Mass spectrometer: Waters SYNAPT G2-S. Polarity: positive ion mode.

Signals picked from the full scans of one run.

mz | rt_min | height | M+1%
181.1335 | 0.30 | 3.6e2 | -
237.1573 | 0.44 | 4.6e2 | -
294.2042 | 0.44 | 4.5e2 | -
365.1343 | 0.44 | 3.3e2 | -
547.3604 | 0.44 | 2.8e2 | -
227.2017 | 0.44 | 2.4e2 | -
121.0303 | 0.44 | 2.3e2 | -
358.0131 | 0.44 | 1.8e2 | -
126.0226 | 0.52 | 3.3e2 | -
198.9910 | 0.52 | 3.0e2 | -
577.1182 | 0.52 | 1.9e2 | -
283.0470 | 0.57 | 5.6e2 | -
218.1059 | 0.57 | 3.1e2 | -
533.3420 | 0.63 | 3.7e2 | -
823.7525 | 0.63 | 3.4e2 | -
808.7410 | 0.63 | 3.1e2 | -
223.2183 | 0.63 | 2.9e2 | -
153.0916 | 0.63 | 2.9e2 | -
780.7062 | 0.63 | 2.8e2 | -
313.3203 | 0.63 | 2.8e2 | -
564.3557 | 0.63 | 2.8e2 | -
831.6803 | 0.63 | 2.4e2 | -
213.2405 | 0.63 | 2.3e2 | -
308.0266 | 0.63 | 2.3e2 | -
413.2619 | 0.71 | 5.7e2 | -
489.3133 | 0.71 | 4.4e2 | -
211.1805 | 0.71 | 3.2e2 | -
825.7736 | 0.71 | 3.1e2 | -
690.1945 | 0.71 | 2.9e2 | -
836.7686 | 0.71 | 2.7e2 | -
103.9560 | 0.71 | 1.9e2 | -
343.0137 | 0.77 | 4.6e2 | -
727.2361 | 0.77 | 4.1e2 | -
284.0262 | 0.77 | 4.1e2 | -
206.1185 | 0.77 | 4.1e2 | -
782.7137 | 0.77 | 3.7e2 | -
234.1856 | 0.77 | 3.6e2 | -
283.1724 | 0.77 | 3.5e2 | -
512.4167 | 0.77 | 3.0e2 | -
371.0994 | 0.77 | 2.9e2 | -
224.1639 | 0.77 | 2.5e2 | -
355.2201 | 0.77 | 2.1e2 | -
214.2542 | 0.85 | 5.9e2 | -
432.2797 | 0.85 | 3.3e2 | -
829.6629 | 0.85 | 3.2e2 | -
174.0903 | 0.85 | 2.8e2 | -
413.2655 | 0.91 | 5.6e2 | -
489.0530 | 0.91 | 3.8e2 | -
731.1318 | 0.91 | 3.2e2 | -
215.1260 | 0.91 | 3.0e2 | -
808.7301 | 0.91 | 3.0e2 | -
665.4224 | 0.91 | 3.0e2 | -
326.3783 | 0.99 | 1.0e3 | -
199.1816 | 0.99 | 5.4e2 | -
173.0794 | 0.99 | 5.0e2 | -
430.0860 | 0.99 | 3.4e2 | -
362.3683 | 1.04 | 4.3e2 | -
631.1136 | 1.04 | 3.6e2 | -
227.1854 | 1.04 | 3.4e2 | -
423.3305 | 1.96 | 7.5e2 | -
823.5337 | 2.02 | 1.1e3 | -
440.3554 | 2.02 | 1.0e3 | -
316.2113 | 2.02 | 8.6e2 | -
178.1441 | 2.02 | 7.2e2 | -
319.1930 | 2.02 | 6.6e2 | -
550.3430 | 2.02 | 6.4e2 | -
133.0764 | 2.08 | 1.0e3 | -
379.3048 | 2.08 | 9.7e2 | -
416.0358 | 2.08 | 7.9e2 | -
308.2935 | 2.08 | 7.0e2 | -
807.5106 | 2.08 | 5.7e2 | -
140.0024 | 2.08 | 4.7e2 | -
772.5857 | 2.16 | 1.0e3 | -
357.0122 | 2.16 | 8.7e2 | -
614.1781 | 2.16 | 7.7e2 | -
327.0770 | 2.16 | 7.1e2 | -
748.5399 | 2.16 | 6.6e2 | -
160.9015 | 2.16 | 5.7e2 | -
195.1218 | 2.22 | 8.8e2 | -
477.3087 | 2.22 | 8.2e2 | -
357.0655 | 2.22 | 6.8e2 | -
445.2914 | 2.22 | 6.4e2 | -
825.5725 | 2.22 | 6.1e2 | -
138.0915 | 2.22 | 5.7e2 | -
366.3368 | 2.22 | 4.7e2 | -
842.5082 | 2.30 | 1.1e3 | 57
767.5461 | 2.30 | 1.0e3 | -
266.9989 | 2.30 | 8.0e2 | -
803.4772 | 2.30 | 6.6e2 | -
369.3828 | 2.30 | 6.1e2 | -
351.0981 | 2.30 | 5.7e2 | -
840.5672 | 2.36 | 8.9e2 | -
837.7628 | 2.36 | 6.2e2 | -
176.8753 | 2.36 | 6.1e2 | -
652.4086 | 2.36 | 5.4e2 | -
503.3018 | 2.36 | 5.3e2 | -
844.6438 | 2.44 | 9.1e2 | -
847.5510 | 2.44 | 7.9e2 | -
103.9561 | 2.44 | 6.2e2 | -
163.0752 | 2.44 | 5.0e2 | -
638.3932 | 2.44 | 4.8e2 | -
790.5731 | 2.44 | 4.7e2 | -
280.1911 | 2.44 | 4.3e2 | -
813.6804 | 2.50 | 1.2e3 | 66
326.9656 | 2.50 | 8.9e2 | -
752.2306 | 2.50 | 8.2e2 | -
154.0978 | 2.50 | 5.6e2 | -
210.1839 | 2.50 | 5.5e2 | -
769.5609 | 2.56 | 9.9e2 | -
461.2543 | 2.56 | 4.7e2 | -
561.2643 | 2.56 | 4.2e2 | -
426.3546 | 2.64 | 1.2e3 | -
237.1960 | 2.64 | 7.9e2 | -
125.0714 | 2.64 | 7.2e2 | -
673.3353 | 2.64 | 5.9e2 | -
439.1935 | 2.64 | 5.7e2 | -
311.2043 | 2.64 | 5.4e2 | -
335.1262 | 2.64 | 4.4e2 | -
538.2569 | 2.70 | 1.2e3 | -
411.1797 | 2.70 | 4.0e2 | -
159.0084 | 2.78 | 1.1e3 | -
375.2133 | 2.78 | 9.2e2 | -
580.3588 | 2.78 | 7.3e2 | -
820.5091 | 2.78 | 7.1e2 | -
124.0873 | 2.78 | 6.8e2 | -
782.1551 | 2.78 | 5.5e2 | -
368.4233 | 2.78 | 4.9e2 | -
214.2528 | 2.84 | 8.1e2 | -
535.3190 | 2.92 | 1.1e3 | -
450.2660 | 2.92 | 8.6e2 | -
820.5314 | 2.92 | 8.0e2 | -
347.1820 | 2.98 | 5.9e2 | -
125.1076 | 2.98 | 5.7e2 | -
139.1238 | 2.98 | 5.6e2 | -
483.2951 | 2.98 | 4.7e2 | -
212.2372 | 3.04 | 9.5e2 | -
552.4000 | 3.04 | 8.4e2 | -
830.5541 | 3.04 | 7.9e2 | -
346.3108 | 3.04 | 6.0e2 | -
295.2418 | 3.12 | 6.5e2 | -
223.2167 | 3.12 | 4.2e2 | -
578.2415 | 3.18 | 1.2e3 | -
548.2737 | 3.18 | 9.8e2 | -
787.5920 | 3.18 | 8.8e2 | -
209.2011 | 3.18 | 8.5e2 | -
567.3265 | 3.18 | 8.4e2 | -
129.0678 | 3.18 | 8.3e2 | -
538.3862 | 3.18 | 6.9e2 | -
206.1176 | 3.18 | 6.1e2 | -
550.3844 | 3.18 | 6.0e2 | -
725.2241 | 3.26 | 1.2e3 | -
125.0002 | 3.26 | 1.1e3 | -
191.0232 | 3.26 | 1.0e3 | -
293.2246 | 3.26 | 9.3e2 | -
504.3422 | 3.26 | 9.1e2 | -
131.0017 | 3.26 | 8.9e2 | -
235.1476 | 3.26 | 7.1e2 | -
550.3322 | 3.26 | 6.6e2 | -
459.4746 | 3.26 | 6.6e2 | -
354.1737 | 3.26 | 5.4e2 | -
171.1170 | 3.32 | 1.1e3 | -
459.2481 | 3.32 | 9.5e2 | -
548.3669 | 3.32 | 8.3e2 | -
115.0549 | 3.32 | 7.5e2 | -
119.0356 | 3.32 | 6.9e2 | -
118.0657 | 3.32 | 6.4e2 | -
530.3028 | 3.32 | 6.3e2 | -
147.1173 | 3.32 | 5.9e2 | -
225.1966 | 3.32 | 5.3e2 | -
173.1325 | 3.32 | 5.2e2 | -
608.2973 | 3.32 | 5.0e2 | -
102.0920 | 3.32 | 4.9e2 | -
105.0702 | 3.32 | 4.6e2 | -
243.1742 | 3.32 | 4.2e2 | -
508.3736 | 3.40 | 1.1e3 | -
483.2719 | 3.40 | 1.0e3 | -
781.1378 | 3.40 | 9.8e2 | -
540.2792 | 3.40 | 9.8e2 | -
197.1321 | 3.40 | 9.7e2 | -
253.1947 | 3.40 | 8.5e2 | -
484.2802 | 3.40 | 8.2e2 | -
532.2772 | 3.40 | 7.3e2 | -
508.3380 | 3.40 | 7.1e2 | -
185.0963 | 3.40 | 6.6e2 | -
316.2477 | 3.40 | 6.4e2 | -
193.1013 | 3.40 | 5.9e2 | -
359.2582 | 3.40 | 5.8e2 | -
440.3376 | 3.40 | 5.8e2 | -
226.1437 | 3.40 | 5.3e2 | -
461.2542 | 3.40 | 5.0e2 | -
536.3305 | 3.40 | 4.9e2 | -
538.2353 | 3.40 | 4.5e2 | -
343.2949 | 3.40 | 4.5e2 | -
161.1327 | 3.40 | 4.5e2 | -
175.1467 | 3.40 | 4.0e2 | -
166.1597 | 3.40 | 4.0e2 | -
138.0915 | 3.40 | 4.0e2 | -
726.2309 | 3.46 | 9.4e2 | -
538.1620 | 3.46 | 8.4e2 | -
516.2488 | 3.46 | 7.9e2 | -
317.2253 | 3.46 | 6.9e2 | -
574.3503 | 3.46 | 6.3e2 | -
371.2573 | 3.46 | 6.0e2 | -
251.1790 | 3.46 | 5.9e2 | -
693.1634 | 3.46 | 5.4e2 | -
210.1861 | 3.46 | 5.1e2 | -
237.2324 | 3.46 | 5.0e2 | -
187.1490 | 3.46 | 4.2e2 | -
651.5297 | 3.52 | 1.2e3 | -
504.3055 | 3.52 | 1.1e3 | -
195.1164 | 3.52 | 1.0e3 | -
464.3097 | 3.52 | 8.5e2 | -
400.2323 | 3.52 | 7.4e2 | -
416.0362 | 3.52 | 6.9e2 | -
277.1960 | 3.52 | 6.8e2 | -
249.1630 | 3.52 | 6.4e2 | -
156.0935 | 3.52 | 6.2e2 | -
445.2918 | 3.52 | 4.2e2 | -
149.0603 | 3.52 | 3.8e2 | -
253.1431 | 3.52 | 3.7e2 | -
280.0968 | 3.52 | 3.6e2 | -
468.3072 | 3.60 | 8.2e2 | -
651.5375 | 3.60 | 7.8e2 | -
837.7628 | 3.60 | 7.1e2 | -
752.2369 | 3.60 | 5.9e2 | -
289.1409 | 3.60 | 5.6e2 | -
129.0697 | 3.60 | 5.5e2 | -
457.2705 | 3.60 | 5.2e2 | -
389.2669 | 3.60 | 5.1e2 | -
518.2617 | 3.60 | 4.8e2 | -
414.2685 | 3.60 | 4.7e2 | -
522.5965 | 3.60 | 4.6e2 | -
583.3030 | 3.60 | 4.2e2 | -
326.3776 | 3.66 | 1.1e3 | -
153.0696 | 3.66 | 7.8e2 | -
727.2271 | 3.66 | 7.3e2 | -
207.1173 | 3.66 | 5.4e2 | -
170.1294 | 3.66 | 4.1e2 | -
808.5105 | 3.74 | 1.1e3 | 68
445.2320 | 3.74 | 6.4e2 | -
327.0775 | 3.74 | 6.2e2 | -
195.1860 | 3.74 | 6.1e2 | -
219.1871 | 3.74 | 5.5e2 | -
176.1075 | 3.74 | 4.4e2 | -
487.5055 | 3.74 | 3.3e2 | -
220.1341 | 3.80 | 9.2e2 | -
476.2744 | 3.80 | 7.3e2 | -
199.1806 | 3.80 | 7.3e2 | -
288.2163 | 3.80 | 7.2e2 | -
808.5856 | 3.80 | 7.1e2 | -
462.2967 | 3.80 | 6.8e2 | -
351.0986 | 3.80 | 6.6e2 | -
521.2684 | 3.80 | 6.0e2 | -
838.2336 | 3.80 | 5.3e2 | -
182.1904 | 3.80 | 3.9e2 | -
492.2469 | 3.88 | 1.2e3 | -
603.5320 | 3.88 | 1.1e3 | 29
133.0640 | 3.88 | 1.0e3 | -
221.0847 | 3.88 | 6.9e2 | -
710.1205 | 3.88 | 5.1e2 | -
152.1073 | 3.88 | 4.7e2 | -
251.0469 | 3.88 | 3.8e2 | -
356.9641 | 3.94 | 1.1e3 | -
289.0402 | 3.94 | 9.8e2 | -
112.8959 | 3.94 | 8.3e2 | -
561.2680 | 3.94 | 7.7e2 | -
503.1051 | 3.94 | 5.8e2 | -
597.4879 | 3.94 | 5.7e2 | -
343.0446 | 4.00 | 1.2e3 | -
595.2113 | 4.00 | 1.0e3 | -
478.2941 | 4.00 | 1.0e3 | -
578.2256 | 4.00 | 8.4e2 | -
447.2478 | 4.00 | 7.0e2 | -
629.5516 | 4.00 | 6.5e2 | -
810.5996 | 4.00 | 6.1e2 | -
782.3486 | 4.00 | 5.4e2 | -
497.2369 | 4.00 | 5.0e2 | -
231.2511 | 4.00 | 5.0e2 | -
452.2765 | 4.00 | 4.8e2 | -
310.2011 | 4.08 | 1.2e3 | -
650.1668 | 4.08 | 1.0e3 | 33
531.3103 | 4.08 | 8.3e2 | -
763.2169 | 4.08 | 8.3e2 | -
576.5046 | 4.08 | 7.6e2 | -
343.0161 | 4.08 | 7.3e2 | -
724.1023 | 4.08 | 6.6e2 | -
411.2286 | 4.08 | 6.0e2 | -
195.1202 | 4.08 | 5.9e2 | -
798.3139 | 4.08 | 5.2e2 | -
112.0514 | 4.08 | 4.7e2 | -
192.1374 | 4.08 | 3.5e2 | -
187.1474 | 4.08 | 3.5e2 | -
802.2329 | 4.14 | 1.2e3 | -
166.0742 | 4.14 | 1.1e3 | -
515.5364 | 4.14 | 9.5e2 | -
282.0513 | 4.14 | 8.4e2 | -
821.3072 | 4.14 | 7.8e2 | -
807.5633 | 4.14 | 6.5e2 | -
420.2205 | 4.14 | 6.1e2 | -
782.1402 | 4.14 | 5.9e2 | -
281.1895 | 4.14 | 5.8e2 | -
297.2187 | 4.14 | 4.4e2 | -
283.1760 | 4.14 | 4.1e2 | -
169.1014 | 4.22 | 1.1e3 | -
574.3505 | 4.22 | 1.1e3 | -
241.1949 | 4.22 | 9.7e2 | -
143.0853 | 4.22 | 9.4e2 | -
178.0780 | 4.22 | 9.2e2 | -
596.2967 | 4.22 | 8.7e2 | -
726.0971 | 4.22 | 8.6e2 | -
395.2552 | 4.22 | 8.5e2 | -
502.2586 | 4.22 | 8.2e2 | -
484.2476 | 4.22 | 7.8e2 | -
710.1287 | 4.22 | 7.0e2 | -
368.1886 | 4.22 | 6.2e2 | -
185.0968 | 4.22 | 6.1e2 | -
265.1939 | 4.22 | 5.1e2 | -
518.2363 | 4.22 | 4.6e2 | -
401.2660 | 4.22 | 4.4e2 | -
192.1401 | 4.22 | 3.9e2 | -
208.0645 | 4.28 | 1.1e3 | -
263.1802 | 4.28 | 1.0e3 | -
309.2575 | 4.28 | 9.0e2 | -
501.2866 | 4.28 | 8.9e2 | -
239.1789 | 4.28 | 8.7e2 | -
167.0863 | 4.28 | 8.5e2 | -
277.1957 | 4.28 | 8.3e2 | -
295.2413 | 4.28 | 8.1e2 | -
181.1013 | 4.28 | 7.9e2 | -
352.1581 | 4.28 | 7.9e2 | -
168.0810 | 4.28 | 7.8e2 | -
575.5039 | 4.28 | 7.7e2 | -
251.1785 | 4.28 | 7.6e2 | -
142.0776 | 4.28 | 7.6e2 | -
518.2277 | 4.28 | 6.9e2 | -
354.1725 | 4.28 | 6.7e2 | -
478.2647 | 4.28 | 6.6e2 | -
306.3052 | 4.28 | 6.5e2 | -
399.2498 | 4.28 | 5.8e2 | -
497.2310 | 4.28 | 5.0e2 | -
324.3262 | 4.28 | 4.8e2 | -
837.5518 | 4.28 | 4.6e2 | -
255.1740 | 4.28 | 3.8e2 | -
185.1328 | 4.36 | 1.2e3 | -
145.1014 | 4.36 | 1.0e3 | -
295.2053 | 4.36 | 1.0e3 | -
229.1583 | 4.36 | 8.4e2 | -
152.0622 | 4.36 | 8.0e2 | -
194.1089 | 4.36 | 7.0e2 | -
156.0930 | 4.36 | 6.5e2 | -
808.5004 | 4.36 | 5.6e2 | -
168.0932 | 4.36 | 4.8e2 | -
693.1752 | 4.36 | 3.4e2 | -
803.2410 | 4.42 | 1.1e3 | -
413.2668 | 4.42 | 1.0e3 | -
726.2245 | 4.42 | 9.3e2 | -
241.1596 | 4.42 | 7.1e2 | -
249.1639 | 4.42 | 6.7e2 | -
625.5216 | 4.42 | 6.4e2 | -
181.0094 | 4.42 | 6.2e2 | -
137.3372 | 4.42 | 6.0e2 | -
279.2085 | 4.42 | 5.2e2 | -
176.9994 | 4.42 | 4.9e2 | -
138.0916 | 4.42 | 4.6e2 | -
783.1494 | 4.42 | 4.5e2 | -
623.5078 | 4.42 | 3.5e2 | -
137.2533 | 4.47 | 1.1e3 | -
135.0669 | 4.47 | 9.6e2 | -
137.3024 | 4.47 | 6.9e2 | -
137.2855 | 4.47 | 6.5e2 | -
728.2277 | 4.47 | 4.8e2 | -
335.1250 | 4.47 | 4.5e2 | -
228.1447 | 4.47 | 4.5e2 | -
427.3898 | 4.47 | 3.9e2 | -
596.2986 | 4.55 | 9.6e2 | 44
137.3222 | 4.55 | 8.1e2 | -
137.3597 | 4.55 | 6.4e2 | -
666.1450 | 4.55 | 6.0e2 | -
163.0757 | 4.55 | 4.5e2 | -
122.0246 | 4.55 | 4.0e2 | -
137.1939 | 4.55 | 4.0e2 | -
234.9409 | 4.55 | 4.0e2 | -
196.9840 | 4.61 | 9.9e2 | -
137.2745 | 4.61 | 7.8e2 | -
137.2044 | 4.61 | 7.3e2 | -
173.0711 | 4.61 | 7.1e2 | -
153.0706 | 4.61 | 6.5e2 | -
804.2441 | 4.61 | 5.8e2 | -
252.1716 | 4.61 | 5.7e2 | -
137.2168 | 4.61 | 5.6e2 | -
388.3936 | 4.61 | 4.5e2 | -
137.1583 | 4.61 | 3.7e2 | -
322.2108 | 4.69 | 6.4e2 | -
170.1292 | 4.69 | 4.8e2 | -
760.5750 | 4.69 | 4.7e2 | -
346.1318 | 4.69 | 4.2e2 | -
187.1256 | 4.69 | 3.9e2 | -
125.1079 | 4.69 | 3.8e2 | -
688.2078 | 4.75 | 8.6e2 | -
664.4511 | 4.75 | 6.2e2 | -
